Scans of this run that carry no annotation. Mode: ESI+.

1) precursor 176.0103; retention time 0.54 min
**strong** 95.011
**medium** 104.015
**weak** 86.006, 107.005, 108.009, 109.990, 138.999, 170.964

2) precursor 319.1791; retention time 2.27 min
**strong** 145.102, 283.155
**medium** 79.054, 84.960, 93.067, 95.085, 107.048, 111.041, 117.069, 131.084, 135.117, 149.093, 153.126, 162.973, 163.115, 173.093, 180.985, 191.103, 265.142
**weak** 81.032, 83.049, 91.052, 93.874, 97.064, 105.070, 106.039, 106.073, 107.028, 120.957, 145.062, 154.078, 181.123, 209.094, 266.157, 284.152, 301.160

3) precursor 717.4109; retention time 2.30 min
**strong** 201.112, 305.174, 323.185, 341.196
**medium** 119.086, 123.082, 125.059, 133.102, 135.079, 147.081, 153.090, 161.095, 165.090, 175.111, 183.101, 241.143, 259.152, 269.154, 287.164
**weak** 97.065, 107.084, 109.066, 109.099, 121.103, 136.083, 141.056, 149.097, 159.117, 163.111, 177.091, 219.123, 281.173, 299.186, 306.176, 324.190, 342.190

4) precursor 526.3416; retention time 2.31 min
**strong** 526.342
**medium** 346.276
**weak** 84.081, 107.084, 111.102, 122.980, 128.110, 137.058, 149.065, 161.064, 184.077, 197.097, 208.204, 222.220, 258.068, 266.094, 280.969, 285.070, 295.094, 307.096, 309.113, 322.122, 325.109, 347.282, 358.132, 363.265, 364.282, 373.110, 419.154, 448.155, 477.139, 495.198, 508.292, 508.361, 509.319, 521.203

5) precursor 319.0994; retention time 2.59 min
**strong** 248.080, 291.102
**medium** 84.960, 180.985, 247.073, 259.075, 275.073, 276.078
**weak** 102.971, 120.980, 132.054, 152.987, 162.977, 169.154, 181.042, 189.074, 198.994, 202.075, 203.995, 205.063, 219.078, 220.093, 221.086, 228.103, 231.072, 240.986, 241.997, 248.043, 249.030, 249.081, 249.771, 260.083, 261.066, 275.027, 292.106, 319.100

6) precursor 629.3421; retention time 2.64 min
**strong** 241.216
**medium** 109.101, 269.210
**weak** 81.069, 83.084, 85.028, 95.086, 97.029, 97.098, 107.082, 109.029, 110.102, 111.117, 115.037, 121.101, 123.116, 127.039, 135.119, 136.121, 137.130, 139.113, 149.130, 153.133, 173.132, 196.124, 205.194, 211.206, 223.204, 224.203, 233.189, 242.212, 251.199, 287.222, 305.229, 306.234, 477.238

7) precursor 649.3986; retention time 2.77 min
**strong** 469.332, 487.342, 649.398
**medium** 107.085, 109.101, 127.112, 135.081, 159.116, 189.127, 205.158, 217.121, 325.220, 451.318, 470.340
**weak** 83.052, 97.028, 108.091, 121.099, 125.100, 145.101, 151.116, 157.107, 161.132, 169.102, 175.155, 187.148, 283.209, 301.223, 307.208, 319.225, 337.262, 343.225, 433.308, 452.327, 488.348, 631.369

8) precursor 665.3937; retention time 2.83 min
**strong** 113.095, 467.313, 485.327
**medium** 95.085, 123.080, 133.100, 149.095, 151.112, 159.113, 163.114, 167.106, 171.115, 173.132, 201.125, 317.210, 335.223, 449.303, 486.331, 503.336, 647.382, 665.387
**weak** 85.027, 107.084, 121.103, 135.078, 139.109, 141.091, 145.100, 175.113, 183.117, 197.132, 209.130, 235.166, 267.172, 431.297, 468.314

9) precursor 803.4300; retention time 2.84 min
**strong** 113.095, 485.326, 503.335, 665.397
**medium** 79.021, 97.064, 149.095, 171.119, 183.119, 449.315, 467.318, 486.327, 504.339
**weak** 95.085, 123.080, 133.107, 141.090, 165.089, 173.131, 179.110, 219.131, 235.163, 249.147, 257.183, 267.169, 269.179, 284.224, 301.216, 317.206, 325.218, 326.240, 336.222, 431.289, 487.327, 505.349, 666.386

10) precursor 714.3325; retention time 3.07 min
**strong** 714.326
**medium** 356.127, 498.192, 516.201
**weak** 97.062, 115.069, 125.021, 125.060, 125.091, 126.061, 143.073, 297.134, 324.105, 325.106, 355.126, 357.132, 358.129, 396.166, 424.150, 425.156, 442.164, 454.232, 480.181, 481.185, 499.126, 499.191, 516.143, 516.265, 517.204, 518.207, 611.524, 652.313, 696.314, 697.327, 698.319, 710.066

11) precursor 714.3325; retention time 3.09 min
**strong** 714.326
**medium** 356.127, 498.192, 516.204
**weak** 85.017, 92.992, 93.072, 97.063, 97.100, 107.087, 123.074, 125.058, 125.095, 143.071, 181.091, 297.241, 324.100, 325.102, 326.103, 355.051, 355.120, 357.130, 381.137, 424.156, 425.136, 442.156, 454.216, 480.126, 480.184, 481.180, 498.090, 499.194, 517.207, 518.211, 696.320, 697.308

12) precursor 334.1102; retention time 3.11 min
**strong** 317.081
**medium** 246.065, 274.062
**weak** 135.040, 151.049, 160.016, 194.061, 195.155, 201.065, 202.074, 203.077, 205.098, 207.835, 218.062, 219.079, 230.083, 231.068, 245.062, 247.076, 259.077, 260.081, 261.092, 271.049, 273.041, 275.063, 287.070, 288.071, 289.085, 289.179, 290.093, 291.102, 302.057, 303.055, 316.093, 318.086, 334.110

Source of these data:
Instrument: Maxis II HD Bruker q-TOF
Run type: standard
Material: 4,8-dihydroxy-6-methoxy-3-methyl-3,4-dihydroisochromen-1-one
Project: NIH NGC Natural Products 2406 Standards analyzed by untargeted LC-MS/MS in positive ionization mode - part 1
